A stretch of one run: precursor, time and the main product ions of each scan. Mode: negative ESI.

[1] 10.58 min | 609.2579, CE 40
300.9940 [10000]
473.2895 [2588]
62.5794 [2452]
378.5268 [1120]
64.8526 [1042]
203.0766 [1016]
139.3622 [977]
53.4743 [887]

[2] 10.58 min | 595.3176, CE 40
78.9578 [10000]
595.3143 [6953]
112.9856 [3730]
255.2360 [3428]
96.9689 [1659]
300.9765 [1418]
301.0177 [1384]
357.0933 [1313]
391.2262 [1254]
459.2181 [1107]
79.0866 [957]
83.8880 [811]

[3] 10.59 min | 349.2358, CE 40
281.2485 [10000]
349.2360 [5728]

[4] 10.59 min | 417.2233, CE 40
349.2360 [10000]
281.2486 [8740]
112.9845 [6479]
213.9297 [1963]
300.9894 [640]

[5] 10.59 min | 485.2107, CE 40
349.2361 [10000]
112.9845 [9121]
281.2485 [7388]
180.9747 [529]
300.9726 [340]
417.2291 [339]

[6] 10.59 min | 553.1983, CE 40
112.9845 [10000]
349.2360 [6719]
281.2484 [4668]
180.9728 [1202]
417.2236 [809]
248.9607 [594]
300.9687 [349]

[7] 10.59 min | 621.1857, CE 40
112.9846 [10000]
349.2361 [4539]
281.2489 [3887]
300.9770 [3269]
248.9630 [1566]
180.9744 [1522]
417.2274 [1338]
166.1766 [607]
81.9383 [535]

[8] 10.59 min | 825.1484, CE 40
300.9794 [10000]
112.9848 [2362]
711.3071 [1989]
279.2364 [1721]
261.9335 [1698]
89.0631 [1637]
507.9587 [1561]
82.9795 [1392]
68.1014 [1344]

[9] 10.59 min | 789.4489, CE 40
349.2362 [10000]
281.2477 [9463]
112.9857 [5483]
301.0053 [3796]
300.9584 [2681]
585.4924 [2458]
711.3199 [1842]
570.4638 [1655]
471.9101 [1570]

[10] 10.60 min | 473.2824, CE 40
473.2825 [10000]
205.1591 [1661]
457.2510 [709]
219.7908 [174]
267.1162 [59]
78.9576 [57]
443.2286 [51]

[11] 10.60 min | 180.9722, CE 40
112.9845 [10000]
149.0085 [316]

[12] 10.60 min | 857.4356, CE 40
349.2409 [10000]
112.9857 [8774]
300.9937 [8687]
281.2520 [4922]
720.7170 [3694]
771.7401 [3579]
109.1340 [3010]
107.8503 [2776]
159.8260 [2698]

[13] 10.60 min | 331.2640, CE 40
331.2642 [10000]
301.0116 [1082]
262.9938 [1077]
300.9681 [760]
290.9901 [638]
244.9859 [505]
78.9582 [376]
287.2783 [232]
159.0798 [223]
77.0887 [213]
56.0319 [199]
181.9953 [198]

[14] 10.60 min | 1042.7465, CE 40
213.9670 [10000]
738.5089 [7554]
279.2320 [5278]
301.0112 [1757]
78.9580 [1461]
152.9961 [1301]
300.9709 [975]
961.8182 [729]
1001.3725 [695]
732.3772 [690]
119.9003 [638]
397.0141 [624]
465.5244 [613]
90.9925 [505]

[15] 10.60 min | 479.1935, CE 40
411.2064 [10000]
174.9553 [4048]
146.9600 [3115]
300.9731 [1422]
118.9656 [1215]
301.0132 [959]
381.2026 [870]
160.9769 [793]

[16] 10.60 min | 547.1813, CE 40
411.2071 [10000]
174.9553 [5928]
146.9600 [4075]
479.2004 [1389]
300.9759 [1251]
301.0089 [1232]
146.9495 [909]
86.9454 [759]

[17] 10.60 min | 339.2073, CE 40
339.2059 [10000]
281.2487 [2690]
300.9997 [1464]
183.0135 [760]
159.0294 [273]
278.9911 [260]
198.7739 [247]
106.8716 [241]
215.1933 [238]
181.0997 [236]
154.1884 [207]

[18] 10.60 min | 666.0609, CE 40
666.0690 [10000]
301.0072 [8198]
652.1757 [5054]
300.9687 [4092]
566.4595 [3967]
55.9693 [3826]
200.8221 [3572]

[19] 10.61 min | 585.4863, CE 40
281.2480 [10000]
585.4855 [7979]

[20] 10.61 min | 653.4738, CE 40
281.2488 [10000]
349.2360 [9497]
585.4870 [4375]
300.9724 [1263]
301.0153 [873]
363.1311 [363]
349.1921 [317]
392.3257 [310]

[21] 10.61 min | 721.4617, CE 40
281.2484 [10000]
349.2361 [9307]
585.4907 [2568]
112.9856 [1836]
300.9750 [953]
301.0087 [734]
255.2368 [682]
219.1585 [598]
296.3109 [491]
568.7231 [489]

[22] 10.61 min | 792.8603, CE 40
300.9773 [10000]
710.5177 [4241]
626.4373 [1594]
274.8733 [1538]
381.4479 [1533]
186.9536 [1532]
367.3844 [1494]
177.2158 [1293]

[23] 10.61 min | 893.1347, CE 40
301.0125 [10000]
300.9682 [9854]
710.9836 [6025]
757.0972 [2690]
271.8250 [2291]
194.9242 [2288]
229.9119 [2019]
116.9418 [1942]

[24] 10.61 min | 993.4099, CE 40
300.9961 [10000]
281.2513 [2893]
711.0156 [2847]
112.9853 [2426]
952.7263 [2401]
711.2736 [2343]
353.1639 [2159]
273.1320 [1945]
254.8943 [1747]
79.0648 [1677]

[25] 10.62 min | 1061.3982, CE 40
300.9909 [10000]
281.2537 [3853]
112.9848 [2751]
710.1565 [2240]
791.5791 [1620]
715.9949 [1615]
318.9502 [1569]
485.2219 [1464]
349.2422 [1440]
317.7586 [1382]
365.2034 [1360]
747.1344 [1360]
255.1520 [1318]

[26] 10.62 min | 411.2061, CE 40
411.2065 [10000]
160.9760 [1254]
381.1972 [1070]
118.9651 [953]
300.9710 [591]
146.9601 [502]
281.2531 [406]
301.0147 [395]
361.1757 [385]
379.1863 [326]
172.9780 [256]
383.2159 [229]
363.1890 [210]
90.9707 [206]

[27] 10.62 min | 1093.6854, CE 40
300.9757 [10000]
281.2477 [8301]
349.2394 [4741]
301.0169 [3696]
709.9922 [3652]
585.4991 [2427]
318.0519 [2059]
814.5963 [2050]
645.8999 [1945]
532.7595 [1902]
91.1285 [1620]

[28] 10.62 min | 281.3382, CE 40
281.2484 [10000]
281.2160 [344]
281.1998 [259]
281.1551 [102]
281.1668 [57]
281.3280 [53]

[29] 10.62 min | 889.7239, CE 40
300.9926 [10000]
281.2526 [6011]
585.4962 [4866]
711.2274 [3079]

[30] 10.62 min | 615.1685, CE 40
301.0113 [10000]
300.9692 [9985]
411.2118 [8560]
174.9565 [6416]
479.2001 [5859]
146.9606 [4866]
462.4977 [3796]
116.1310 [3464]

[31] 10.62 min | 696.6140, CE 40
301.0062 [10000]
372.2816 [4097]
300.9633 [3430]
78.9584 [2969]
351.3665 [2450]
279.2379 [2339]
415.2289 [1913]
152.9958 [1704]
118.0507 [1648]
159.1801 [1555]
123.0535 [1375]
354.9816 [1305]

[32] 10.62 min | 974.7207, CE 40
300.9868 [10000]
279.2361 [6118]
255.2357 [3491]
277.2220 [3152]
301.0454 [2852]
300.8720 [2593]
83.0811 [2341]
263.8704 [2290]
710.7921 [2272]
230.2453 [2162]

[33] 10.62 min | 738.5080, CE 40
279.2329 [10000]
152.9950 [3899]
738.5086 [3545]
78.9578 [2776]
300.9965 [757]
458.2777 [381]

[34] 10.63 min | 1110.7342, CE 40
300.9992 [10000]
738.5049 [5044]
279.2370 [3901]
711.6422 [3027]
78.9586 [1508]
259.9033 [1268]
1053.1536 [1049]
82.9382 [1048]
434.2219 [1032]
123.9115 [975]
755.0055 [960]
237.2408 [953]

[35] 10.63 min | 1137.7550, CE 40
833.5198 [10000]
279.2372 [3308]
255.2365 [3030]
300.9721 [2773]
78.9584 [2122]
301.0139 [1482]
241.0141 [1371]
709.9227 [1190]
152.9966 [1073]
987.9482 [898]
523.4682 [894]
180.0542 [798]
833.6636 [764]
206.2122 [749]

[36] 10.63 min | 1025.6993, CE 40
281.2492 [10000]
301.0022 [9033]
349.2411 [5176]
585.4932 [3684]
710.1223 [3057]
328.9241 [1442]
284.9975 [1395]
570.5744 [1362]
81.0118 [1267]
593.4758 [1259]
605.0616 [1259]
839.5200 [1196]
123.9442 [1131]
142.9718 [1125]

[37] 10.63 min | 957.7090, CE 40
300.9960 [10000]
281.2483 [8760]
585.4934 [6479]
349.2385 [3596]
779.4037 [2054]
301.0563 [1796]
787.0952 [1746]
125.8735 [1726]
300.9507 [1633]
752.0280 [1616]
120.8485 [1458]
80.9932 [1385]

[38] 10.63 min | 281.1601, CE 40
281.2484 [10000]
281.2156 [346]
281.1982 [227]
281.1780 [113]

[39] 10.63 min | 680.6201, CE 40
680.6208 [10000]
300.9976 [3296]
337.3482 [2064]
383.3584 [876]
253.2183 [746]
223.2087 [744]
335.3343 [730]
381.3410 [551]
88.0393 [453]
621.8234 [379]
195.8519 [374]
55.0631 [332]

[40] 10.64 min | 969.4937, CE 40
214.9367 [10000]
214.9106 [9355]
300.9933 [5732]
833.5322 [2524]
88.1131 [1243]

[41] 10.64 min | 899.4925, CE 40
301.0027 [10000]
711.0709 [2310]
300.9604 [1653]
264.8095 [1220]
887.8561 [1160]
239.9789 [1127]
234.8313 [1122]

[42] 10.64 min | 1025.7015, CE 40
300.9880 [10000]
281.2528 [4619]
585.4964 [4272]
349.2414 [2869]
710.2759 [2280]
138.1480 [1301]

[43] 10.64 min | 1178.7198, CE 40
218.1164 [10000]
738.5196 [6934]
279.2370 [4697]
301.0002 [2756]
691.4318 [2115]
355.2673 [2092]
391.4271 [2064]
1137.7627 [1859]
158.0794 [1813]
1127.6392 [1744]

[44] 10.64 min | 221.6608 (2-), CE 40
216.5174 [10000]
218.1125 [8906]
154.9933 [8225]
216.5398 [5809]
216.4973 [4831]
300.9752 [4503]
216.5677 [4141]
301.0100 [3711]
200.9988 [3437]
442.8328 [2652]
218.1472 [2609]
163.4621 [2557]
223.4660 [2510]
216.5993 [2490]

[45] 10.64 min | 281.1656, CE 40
281.2485 [10000]
281.2159 [410]
281.1990 [273]
281.1555 [92]
281.1795 [64]

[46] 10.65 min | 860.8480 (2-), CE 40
214.5168 [10000]
301.0023 [2291]
279.2331 [1780]
152.9942 [882]
390.9763 [751]
283.2627 [750]
182.1954 [720]
159.3024 [679]

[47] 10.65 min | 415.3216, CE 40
415.3219 [10000]
123.0440 [7554]
81.0333 [2703]
214.2268 [2615]
110.9745 [1832]
279.2328 [1086]
300.9926 [838]

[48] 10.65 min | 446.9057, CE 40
174.9552 [10000]
242.9431 [4756]
213.8517 [4729]
146.9603 [4260]
301.0067 [966]
310.9319 [424]
386.3342 [338]
112.9856 [314]
344.1544 [301]

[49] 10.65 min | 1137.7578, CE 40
833.5248 [10000]
300.9785 [4841]
255.2355 [3103]
279.2367 [3096]
78.9584 [2710]
301.0201 [2316]
241.0146 [2062]
944.8742 [1268]
414.6579 [1262]
136.9754 [1090]

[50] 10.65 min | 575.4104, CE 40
575.4111 [10000]
133.0283 [2827]
560.3963 [2047]
301.0163 [878]
300.9743 [772]
112.9856 [761]
395.9904 [601]
323.8175 [485]

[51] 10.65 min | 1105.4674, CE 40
301.0098 [10000]
300.9677 [6729]
710.7181 [5649]
1069.4891 [3438]
519.2582 [3032]
104.0141 [2959]
164.9726 [2896]

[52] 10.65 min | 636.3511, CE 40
300.9965 [10000]
112.9858 [2428]
553.6046 [2170]
303.1492 [1935]
100.0592 [1890]
169.1782 [1879]
335.3895 [1747]
389.8495 [1738]

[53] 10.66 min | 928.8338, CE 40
301.0053 [10000]
300.9696 [9336]
120.9340 [4924]
817.3450 [4924]

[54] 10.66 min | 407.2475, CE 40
363.1850 [10000]
301.0007 [1720]
407.2477 [1501]
339.2105 [916]
147.0856 [792]
102.9567 [654]
339.2964 [550]
319.1287 [384]
387.0109 [376]

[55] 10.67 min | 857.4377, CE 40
300.9907 [10000]
709.6507 [2603]
279.2366 [2128]
78.9580 [1746]
575.5584 [1661]
565.3318 [1552]
281.9192 [1351]
125.0269 [1334]
328.2051 [1290]
243.0066 [1262]
79.8889 [1182]

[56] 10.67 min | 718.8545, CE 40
300.9930 [10000]
710.4659 [3943]
255.2343 [2861]
612.7712 [1918]
381.4262 [1796]
67.0140 [1689]
66.9201 [1517]

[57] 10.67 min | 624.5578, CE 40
624.5566 [10000]
215.1230 [8667]
327.2927 [2024]
281.2882 [1920]
215.1483 [1311]
138.0002 [1021]
223.2078 [810]
146.0504 [753]

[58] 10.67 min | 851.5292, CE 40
300.9814 [10000]
78.9584 [3184]
301.0411 [3052]
833.4205 [2993]
243.1197 [2603]
182.7931 [2551]
294.6798 [2517]
312.9245 [2449]
147.1441 [2351]
183.7912 [2246]

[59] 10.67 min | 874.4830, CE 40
300.9975 [10000]
279.2355 [3972]
202.9996 [1870]
70.0071 [1599]

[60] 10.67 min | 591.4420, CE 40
591.4421 [10000]
133.0284 [2952]
576.4178 [2063]
112.9844 [873]
105.0334 [498]
177.0183 [394]
248.9644 [301]
250.9686 [267]
160.0174 [242]
318.9529 [209]
175.0406 [199]
114.9899 [199]
316.9509 [171]
180.9742 [157]

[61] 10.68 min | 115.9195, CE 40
115.9195 [10000]
99.9255 [2817]
62.4445 [1532]
62.3818 [854]
111.6909 [803]
85.6309 [766]
94.9095 [750]
100.5809 [707]

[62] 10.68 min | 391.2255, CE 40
255.2329 [10000]
391.2252 [2571]
152.9945 [1338]
301.0014 [1241]
323.2216 [374]
78.9581 [330]
112.9850 [315]

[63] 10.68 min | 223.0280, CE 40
223.0279 [10000]
74.9896 [849]
149.0086 [820]
206.9964 [452]
93.0002 [201]
215.9950 [165]
202.9957 [67]
112.9856 [60]
116.9958 [58]
182.9896 [55]

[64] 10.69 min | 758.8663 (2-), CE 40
300.9791 [10000]
710.3450 [5366]
154.1231 [2146]
454.5065 [2141]
1042.5548 [1986]
151.8706 [1984]

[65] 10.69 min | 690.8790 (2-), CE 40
300.9988 [10000]
710.7783 [3899]
112.9843 [2900]
172.3991 [1912]
1232.6128 [1781]
99.8345 [1604]
134.1878 [1586]
106.6690 [1512]

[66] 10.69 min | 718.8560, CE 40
301.0052 [10000]
710.7569 [5034]
123.0198 [1344]
54.9649 [1136]

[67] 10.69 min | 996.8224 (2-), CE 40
300.9846 [10000]
221.6823 [4731]
710.7858 [3215]
1982.2509 [3164]
221.7034 [3003]
301.0436 [2354]
1897.7784 [2307]
1001.8061 [2164]
177.5858 [1927]

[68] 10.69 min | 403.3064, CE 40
300.9909 [10000]
130.9446 [3997]
115.9210 [3406]
198.9326 [1456]
100.9332 [1293]
112.9856 [1204]
84.1133 [1055]

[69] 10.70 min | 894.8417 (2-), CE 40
300.9968 [10000]
712.2845 [2212]
712.4183 [1311]
201.3312 [1124]
136.0335 [963]

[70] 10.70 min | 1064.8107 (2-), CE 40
300.9763 [10000]
301.0175 [5215]
711.7839 [4668]
812.4616 [3323]
1278.2938 [2749]
643.6901 [2617]
1720.7953 [2600]
520.8133 [2581]
334.1847 [2568]
158.7027 [2473]
440.5101 [2473]

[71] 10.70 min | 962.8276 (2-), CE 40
301.0108 [10000]
221.6751 [8315]
300.9593 [7124]
221.6961 [6616]
710.2083 [4502]
1216.4537 [4250]
1192.7263 [4175]
159.0983 [4006]
1618.4689 [3982]
192.1806 [3806]
641.4557 [3743]
479.9038 [3682]
134.6580 [3201]

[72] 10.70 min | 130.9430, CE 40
62.4914 [10000]
82.7440 [5303]
58.4379 [5220]
126.8261 [5210]
71.1012 [5010]
71.5749 [4995]

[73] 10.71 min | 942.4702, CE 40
214.0909 [10000]
214.1171 [8960]
300.9764 [4412]
738.5208 [3950]
279.2356 [2869]
534.0032 [1416]
597.9587 [1256]
781.0037 [1224]

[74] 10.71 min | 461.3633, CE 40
461.3640 [10000]
215.8944 [5293]
443.3528 [3909]
415.3274 [1769]
152.9963 [1334]
279.2346 [1218]
301.0076 [936]
123.0453 [884]
399.3657 [730]
324.9699 [626]
300.9719 [597]
136.8705 [489]
146.9718 [452]

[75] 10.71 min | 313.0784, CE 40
91.0209 [10000]
74.9895 [2605]
300.9828 [1136]
267.2731 [953]
272.9993 [549]
93.0009 [528]
252.9903 [441]
293.0113 [407]
191.1653 [384]
176.9599 [320]

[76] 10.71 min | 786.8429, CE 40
216.2039 [10000]
216.1777 [9712]
300.9841 [5640]
696.2473 [2637]
513.1003 [2228]
103.9988 [1982]

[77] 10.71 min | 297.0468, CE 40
297.0473 [10000]
149.0085 [4739]
264.9855 [2515]
92.9276 [1356]
216.1630 [1316]
160.9771 [1197]
256.9869 [1179]
228.9913 [929]
281.0192 [856]
216.1981 [703]
276.9912 [679]
102.9565 [659]
132.9815 [592]
228.9669 [580]

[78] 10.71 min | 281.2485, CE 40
281.2481 [10000]
281.2152 [304]
281.1962 [208]
281.1784 [132]
281.3456 [56]

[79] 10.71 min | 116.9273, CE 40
116.9275 [10000]
99.9255 [1790]
62.3876 [1282]
72.3024 [1085]
57.6744 [1068]
61.8453 [942]

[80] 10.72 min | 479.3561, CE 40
479.3567 [10000]
411.2144 [945]
301.0064 [878]
206.9000 [815]
337.1890 [756]
351.2046 [629]
274.8884 [473]
174.9583 [355]
292.2469 [305]
323.3045 [291]
342.8746 [283]

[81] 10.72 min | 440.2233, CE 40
440.2238 [10000]
99.9246 [7720]
155.9511 [3660]
300.9698 [2358]
301.0132 [2162]
283.2672 [992]
115.9205 [961]

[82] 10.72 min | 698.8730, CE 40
300.9960 [10000]
374.2958 [4934]
118.0508 [4683]
534.5066 [2678]
130.0511 [2629]
456.9112 [2583]
202.0841 [2241]

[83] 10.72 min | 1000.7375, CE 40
279.2329 [10000]
1000.7383 [6016]
300.9966 [2288]
78.9578 [1614]
709.6277 [555]
152.9965 [485]
709.5103 [472]
78.9537 [415]
718.4454 [317]

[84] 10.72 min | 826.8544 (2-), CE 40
279.2331 [10000]
766.5353 [7012]
300.9767 [2515]
709.7813 [1273]
281.2484 [1096]
280.2369 [1009]
277.2172 [598]
694.3257 [585]
159.2593 [566]
1361.9319 [545]
868.3823 [535]
130.8235 [491]
527.4626 [467]

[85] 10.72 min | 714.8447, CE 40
300.9934 [10000]
255.2337 [8506]
152.9963 [3621]
710.1613 [3123]
78.9587 [2668]
506.3567 [1759]
327.1017 [1602]
555.2386 [1575]
298.2640 [1559]
506.4785 [1552]
591.4198 [1432]
53.9158 [1350]

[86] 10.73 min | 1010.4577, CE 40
300.9718 [10000]
301.0155 [5811]
279.2354 [5518]
738.5128 [4563]
152.9969 [3428]
709.7520 [3391]
791.7112 [2847]
709.8666 [2700]
81.0822 [2542]
389.7345 [2502]
563.5695 [2496]
588.3851 [2417]
317.8935 [2332]

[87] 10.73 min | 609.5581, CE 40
301.0063 [10000]
104.1059 [2084]
478.4943 [1989]
241.9216 [1985]
68.8890 [1843]

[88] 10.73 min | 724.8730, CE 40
112.9856 [10000]
316.9505 [5073]
248.9626 [4973]
300.9952 [4917]
384.9393 [2874]
163.2040 [2448]
652.7773 [2411]
628.4957 [2291]
586.9347 [2124]
109.9194 [2001]

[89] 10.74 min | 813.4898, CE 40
300.9857 [10000]
279.2375 [4673]
301.0201 [3188]
529.4791 [2910]
255.2350 [2896]
548.0807 [2382]
85.0140 [2322]
265.8097 [2297]
146.9818 [2214]
284.3047 [2201]

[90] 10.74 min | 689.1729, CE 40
301.0042 [10000]
72.0902 [1736]
150.0243 [1630]
164.2039 [1624]
328.9404 [1604]

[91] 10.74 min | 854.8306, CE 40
300.9824 [10000]
71.0733 [2477]
781.9034 [2374]
76.9135 [2291]

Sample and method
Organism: Triticum aestivum
MS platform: Thermo Q Exactive HF-X Orbitrap
Preparation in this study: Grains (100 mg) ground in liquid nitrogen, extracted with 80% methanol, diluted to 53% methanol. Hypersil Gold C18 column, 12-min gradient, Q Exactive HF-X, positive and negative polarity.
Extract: 80% methanol
Strain: Zhoumai 22
Method: negative polarity, C18
Material: grain
Sample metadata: chromatography: Reversed phase; Thermo Hypersil GOLD C18 (100 x 2.1mm, 1.9um)
Study: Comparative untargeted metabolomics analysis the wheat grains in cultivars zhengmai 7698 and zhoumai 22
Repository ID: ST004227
